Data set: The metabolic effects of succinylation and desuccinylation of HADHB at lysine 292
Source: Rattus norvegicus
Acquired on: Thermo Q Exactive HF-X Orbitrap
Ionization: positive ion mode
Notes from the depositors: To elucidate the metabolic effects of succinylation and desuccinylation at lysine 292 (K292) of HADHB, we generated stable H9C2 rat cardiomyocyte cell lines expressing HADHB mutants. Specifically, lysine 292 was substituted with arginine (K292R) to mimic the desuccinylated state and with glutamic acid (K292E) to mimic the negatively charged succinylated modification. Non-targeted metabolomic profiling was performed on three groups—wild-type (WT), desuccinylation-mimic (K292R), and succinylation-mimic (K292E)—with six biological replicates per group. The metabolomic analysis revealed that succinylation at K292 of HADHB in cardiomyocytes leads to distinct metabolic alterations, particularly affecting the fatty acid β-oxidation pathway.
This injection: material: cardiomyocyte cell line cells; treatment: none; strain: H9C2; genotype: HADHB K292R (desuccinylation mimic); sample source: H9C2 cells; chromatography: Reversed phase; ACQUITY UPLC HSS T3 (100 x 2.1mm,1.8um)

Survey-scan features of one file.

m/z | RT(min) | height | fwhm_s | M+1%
121.0285 | 5.00 | 8.8e5 | 34 | -
734.5710 | 5.00 | 7.9e5 | 6 | -
255.1053 | 5.00 | 7.4e5 | 7 | -
181.1222 | 5.01 | 2.7e6 | 10 | -
153.1276 | 5.01 | 2.4e6 | 9 | -
199.1328 | 5.01 | 1.5e6 | 6 | -
236.9568 | 5.01 | 1.0e6 | 86 | -
482.3236 | 5.01 | 5.0e5 | 4 | -
262.2371 | 5.02 | 1.7e6 | 7 | -
901.4637 | 5.02 | 8.9e5 | 7 | -
210.0093 | 5.02 | 6.2e5 | 4 | -
152.9948 | 5.02 | 5.4e5 | 7 | -
793.4449 | 5.04 | 1.8e6 | 16 | -
684.1980 | 5.04 | 1.1e6 | 29 | 66
95.0497 | 5.04 | 1.1e6 | 15 | -
264.2318 | 5.04 | 7.6e5 | 6 | -
85.0652 | 5.04 | 7.3e5 | 10 | -
127.0339 | 5.04 | 6.6e5 | 5 | -
102.1281 | 5.04 | 6.3e5 | 21 | -
207.1385 | 5.04 | 5.5e5 | 8 | -
241.1044 | 5.05 | 7.0e6 | 13 | 12
236.1490 | 5.05 | 3.9e6 | 11 | -
219.1224 | 5.05 | 1.7e6 | 12 | -
211.1333 | 5.05 | 8.3e5 | 28 | -
124.0587 | 5.05 | 5.8e5 | 11 | -
148.0967 | 5.05 | 5.7e5 | 8 | -
244.2270 | 5.06 | 7.2e5 | 5 | -
144.0807 | 5.06 | 6.3e5 | 8 | -
183.1014 | 5.06 | 6.0e5 | 19 | -
106.0504 | 5.06 | 5.6e5 | 10 | -
139.0177 | 5.07 | 6.7e6 | 218 | -
167.9935 | 5.07 | 5.0e6 | 5 | -
163.0752 | 5.07 | 2.8e6 | 5 | -
183.9886 | 5.07 | 2.1e6 | 5 | -
135.1171 | 5.07 | 1.1e6 | 34 | -
156.1385 | 5.07 | 8.7e5 | 21 | -
229.1438 | 5.07 | 7.4e5 | 9 | -
132.0658 | 5.07 | 6.4e5 | 26 | -
472.1564 | 5.07 | 5.7e5 | 4 | -
83.0862 | 5.07 | 5.4e5 | 6 | -
